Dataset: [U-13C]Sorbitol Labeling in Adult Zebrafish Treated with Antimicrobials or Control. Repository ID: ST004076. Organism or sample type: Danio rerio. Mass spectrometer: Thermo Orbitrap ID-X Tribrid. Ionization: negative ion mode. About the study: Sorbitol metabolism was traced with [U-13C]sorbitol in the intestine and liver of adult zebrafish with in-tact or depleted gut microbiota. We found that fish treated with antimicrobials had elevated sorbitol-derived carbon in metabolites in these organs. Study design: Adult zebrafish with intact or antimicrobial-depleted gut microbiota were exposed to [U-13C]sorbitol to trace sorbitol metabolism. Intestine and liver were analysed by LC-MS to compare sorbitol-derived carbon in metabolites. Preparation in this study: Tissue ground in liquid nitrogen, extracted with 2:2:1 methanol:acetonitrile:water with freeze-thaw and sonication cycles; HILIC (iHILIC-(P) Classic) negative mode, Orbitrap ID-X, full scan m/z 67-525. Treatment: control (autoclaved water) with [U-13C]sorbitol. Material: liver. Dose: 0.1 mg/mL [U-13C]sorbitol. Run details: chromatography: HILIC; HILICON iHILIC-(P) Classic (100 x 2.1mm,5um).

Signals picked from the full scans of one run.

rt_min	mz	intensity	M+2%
17.27	88.004	3.7e3	-
17.29	174.960	3.2e4	-
17.30	143.035	6.0e3	-
17.31	125.900	3.8e4	-
17.32	174.966	2.7e3	-
17.33	120.038	2.0e4	-
17.33	115.041	4.6e3	-
17.33	129.056	3.1e3	-
17.35	94.981	4.6e4	-
17.35	125.900	3.8e4	-
17.35	147.030	3.2e3	-
17.36	88.041	2.8e3	-
17.37	416.866	4.1e3	-
17.37	116.035	3.1e3	-
17.39	114.936	4.8e4	-
17.39	125.900	2.8e4	-
17.39	82.041	3.1e3	-
17.43	174.952	1.5e4	-
17.45	78.959	3.0e4	-
17.45	113.000	4.9e3	-
17.45	174.947	2.6e3	-
17.46	124.041	2.7e3	-
17.49	130.060	3.2e3	-
17.50	98.024	3.7e3	-
17.51	141.020	1.0e4	-
17.51	196.976	5.2e3	-
17.51	106.041	3.3e3	-
17.52	151.043	3.5e3	-
17.53	78.959	2.8e4	-
17.53	121.031	7.3e3	-
17.53	119.032	3.1e3	-
17.53	174.966	3.0e3	-
17.54	68.996	4.2e4	-
17.57	99.007	3.3e3	-
17.58	130.060	2.7e3	-
17.59	117.019	6.1e3	-
17.59	196.977	2.7e3	-
17.60	135.045	3.1e3	-
17.64	125.900	4.0e4	-
17.65	78.959	2.8e4	-
17.65	117.019	6.1e3	-
17.65	101.025	5.9e3	-
17.67	174.951	6.0e3	-
17.67	141.021	4.7e3	-
17.68	147.030	3.0e3	-
17.69	116.035	3.2e3	-
17.69	234.924	2.9e3	-
17.70	78.959	2.5e4	-
17.71	125.900	3.8e4	-
17.73	174.966	3.0e3	-
17.75	121.031	7.5e3	-
17.76	88.041	3.8e3	-
17.76	115.040	3.5e3	-
17.77	78.959	2.7e4	-
17.77	174.952	1.3e4	-
17.78	111.020	2.6e3	-
17.82	320.062	1.4e4	-
17.83	302.051	3.2e3	-
17.84	78.959	2.5e4	-
17.84	174.951	4.8e3	-
17.85	82.041	2.9e3	-
17.87	68.996	4.7e4	-
17.88	141.020	8.4e3	-
17.88	99.007	5.4e3	-
17.89	114.936	5.2e4	-
17.89	109.041	2.6e3	-
17.90	78.959	2.7e4	-
17.90	120.038	2.0e4	-
17.91	174.952	1.4e4	-
17.91	112.052	6.3e3	-
17.91	270.103	3.6e3	-
17.91	248.975	2.8e3	-
17.92	119.031	2.6e3	-
17.93	78.959	2.4e4	-
17.93	99.007	5.9e3	-
17.94	174.952	1.3e4	-
17.94	120.039	7.7e3	-
17.99	78.959	2.5e4	-
17.99	243.011	2.8e3	-
18.01	121.031	7.2e3	-
18.02	174.952	1.2e4	-
18.02	174.967	3.1e3	-
18.03	78.959	2.6e4	-
18.04	82.041	3.3e3	-
18.06	174.960	3.5e4	-
18.06	157.050	2.6e3	-
18.07	114.936	5.1e4	-
18.07	125.900	3.8e4	-
18.08	119.032	3.0e3	-
18.09	88.041	3.3e3	-
18.12	141.020	8.4e3	-
18.12	96.960	3.1e3	-
18.14	120.038	1.9e4	-
18.14	119.032	2.6e3	-
18.15	125.900	4.3e4	-
18.16	78.959	2.6e4	-
18.16	201.026	4.4e3	-
18.17	121.031	6.8e3	-
18.17	234.923	3.8e3	-
18.18	99.008	2.9e3	-
18.20	101.061	2.9e3	-
18.20	151.043	2.7e3	-
18.21	256.948	2.9e3	-
18.22	121.031	6.7e3	-
18.23	106.041	6.8e3	-
18.23	106.041	2.6e3	-
18.24	174.952	1.2e4	-
18.25	78.959	2.5e4	-
18.27	111.020	3.2e3	-
18.27	173.423	3.0e3	-
18.28	174.947	2.6e3	-
18.29	174.952	1.4e4	-
18.29	141.019	9.1e3	-
18.29	123.989	2.7e3	-
18.30	68.996	4.4e4	-
18.31	125.900	4.6e4	-
18.31	78.959	1.8e4	-
18.33	174.952	1.3e4	-
18.33	88.004	2.8e3	-
18.33	151.043	2.7e3	-
18.35	125.900	3.1e4	-
18.35	118.993	1.6e4	-
18.36	174.952	1.4e4	-
18.36	141.013	2.9e3	-
18.37	114.936	5.1e4	-
18.37	120.038	2.0e4	-
18.37	121.031	8.2e3	-
18.38	125.900	4.2e4	-
18.39	174.960	4.0e4	-
18.39	173.423	3.1e3	-
18.41	78.959	2.3e4	-
18.42	174.967	2.7e3	-
18.44	125.900	3.8e4	-
18.44	121.031	6.2e3	-
18.45	87.009	3.5e3	-
18.45	99.020	2.7e3	-
18.47	78.959	1.9e4	-
18.47	119.032	2.9e3	-
18.49	78.959	2.2e4	-
18.50	174.951	4.9e3	-
18.51	82.041	3.0e3	-
18.51	116.036	2.6e3	-
18.52	238.884	3.0e3	-
18.53	174.952	1.4e4	-
18.53	121.031	6.8e3	-
18.53	101.061	2.7e3	-
18.56	158.925	2.9e3	-
18.57	78.959	2.1e4	-
18.57	414.856	8.4e3	-
18.57	436.837	6.7e3	-
18.57	240.895	5.0e3	-
18.57	458.820	3.4e3	-
18.57	124.041	3.0e3	-
18.58	174.952	1.2e4	-
18.58	260.873	9.9e3	-
18.59	115.040	4.2e3	-
18.60	125.900	3.7e4	-
18.61	88.041	3.5e3	-
18.63	174.959	5.0e4	-
18.63	238.895	1.2e4	-
18.63	238.899	5.3e3	-
18.63	99.007	3.7e3	-
18.63	130.060	3.0e3	-
18.63	156.950	2.7e3	-
18.64	173.423	3.0e3	-
18.65	98.025	2.9e3	-
18.66	125.900	4.1e4	-
18.67	89.026	2.7e3	-
18.68	78.959	2.4e4	-
18.68	174.966	4.1e3	-
18.68	116.035	3.3e3	-
18.68	113.000	3.1e3	-
18.69	120.038	1.7e4	-
18.69	99.007	4.2e3	-
18.70	106.041	2.7e3	-
18.71	151.043	3.3e3	-
18.72	78.959	2.1e4	-
18.72	119.032	3.8e3	-
18.72	134.866	2.8e3	-
18.74	141.020	9.2e3	-
18.77	174.952	1.4e4	-
18.79	99.007	2.9e3	-
18.81	173.423	3.1e3	-
18.82	114.936	5.2e4	-
18.83	125.900	3.5e4	-
18.83	78.959	2.6e4	-
18.84	94.981	4.5e4	-
18.86	94.981	3.7e4	-
18.86	121.031	7.0e3	-
18.87	125.900	3.5e4	-
18.88	120.038	2.1e4	-
18.90	111.020	2.7e3	-
18.91	98.025	4.0e3	-
18.91	243.011	3.1e3	-
18.93	270.103	3.1e3	-
18.94	78.959	2.4e4	-
18.95	125.900	2.8e4	-
18.95	106.041	3.6e3	-
18.96	141.020	8.9e3	-
18.97	174.960	3.3e4	-
